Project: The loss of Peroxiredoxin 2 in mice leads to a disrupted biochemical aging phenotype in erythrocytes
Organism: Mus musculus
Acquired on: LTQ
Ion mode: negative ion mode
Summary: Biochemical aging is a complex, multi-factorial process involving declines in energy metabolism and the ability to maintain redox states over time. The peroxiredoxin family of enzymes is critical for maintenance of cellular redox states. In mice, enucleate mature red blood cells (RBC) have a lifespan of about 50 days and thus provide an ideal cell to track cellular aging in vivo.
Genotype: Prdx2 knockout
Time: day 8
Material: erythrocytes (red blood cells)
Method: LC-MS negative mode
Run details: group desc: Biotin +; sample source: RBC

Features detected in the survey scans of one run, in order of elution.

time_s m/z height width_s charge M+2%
403 274.0 1.3e3 12 - -
404 328.7 2.5e3 4 - -
405 279.3 1.2e4 4 - -
405 296.4 1.4e3 3 - -
406 351.4 2.3e3 4 - -
406 327.1 2.3e3 5 - -
406 287.5 2.3e3 9 - -
406 325.0 1.8e3 8 - -
406 326.2 1.5e3 9 - -
406 377.9 1.3e3 4 - -
406 288.0 2.0e3 23 - -
407 224.1 1.4e3 11 - -
407 350.6 1.8e3 4 - -
407 272.5 1.4e3 4 - -
407 275.1 1.4e3 5 - -
408 278.3 2.0e3 5 - -
409 372.4 2.4e3 5 - -
409 351.1 2.2e3 13 - -
409 265.2 1.5e3 9 - -
409 334.6 1.4e3 3 1 -
410 314.8 2.1e3 6 - -
411 280.4 2.4e3 12 - -
411 350.0 1.3e3 5 - -
411 287.2 1.8e3 15 - -
412 316.6 3.7e3 32 - -
412 287.8 1.4e3 2 - -
412 234.2 1.3e3 7 - -
413 190.3 9.9e3 5 - -
413 314.2 1.5e3 3 - -
416 316.0 1.8e3 6 - -
416 294.5 1.4e3 8 - -
417 300.4 2.7e3 5 - -
417 272.6 1.7e3 5 - -
417 330.0 1.8e3 8 - -
417 258.2 1.4e3 4 - -
417 303.2 1.4e3 8 - -
417 333.7 1.3e3 6 - -
417 250.4 1.8e3 4 - -
418 156.3 2.7e3 5 - -
418 299.3 1.4e3 13 - -
418 314.2 1.3e3 7 - -
418 263.0 1.3e3 2 - -
419 311.3 1.3e3 3 - -
420 315.2 1.3e3 3 - -
421 204.2 2.0e3 6 - -
421 288.0 1.4e3 9 - -
422 333.2 1.3e3 4 - -
423 272.2 1.3e3 9 - -
425 287.4 1.7e3 4 - -
425 302.4 1.4e3 9 - -
426 314.9 1.7e3 5 - -
426 332.8 1.6e3 5 - -
427 326.9 1.6e3 15 - -
427 328.0 1.4e3 1 - -
427 344.5 1.3e3 6 - -
428 236.1 1.3e3 3 - -
428 244.2 1.6e3 9 - -
428 272.6 1.5e3 4 - -
429 294.6 1.3e3 8 - -
429 156.3 2.3e3 13 - -
429 350.4 1.3e3 7 - -
430 224.1 1.6e3 4 - -
432 299.3 1.4e3 5 - -
433 280.5 2.9e3 6 - -
434 273.0 1.4e3 20 - -
435 258.2 1.4e3 5 - -
436 327.0 1.5e3 10 - -
436 325.0 1.3e3 8 - -
437 294.6 1.4e3 5 - -
438 274.6 1.5e3 4 - -
439 498.6 1.4e3 2 - -
441 312.8 1.5e3 9 - -
441 272.5 1.3e3 10 - -
442 327.5 1.4e3 4 - -
443 315.0 1.5e3 4 - -
445 373.0 1.7e3 5 - -
445 372.2 1.4e3 5 - -
446 258.3 1.8e3 6 - -
447 251.1 2.0e3 22 - -
449 327.2 1.3e3 3 - -
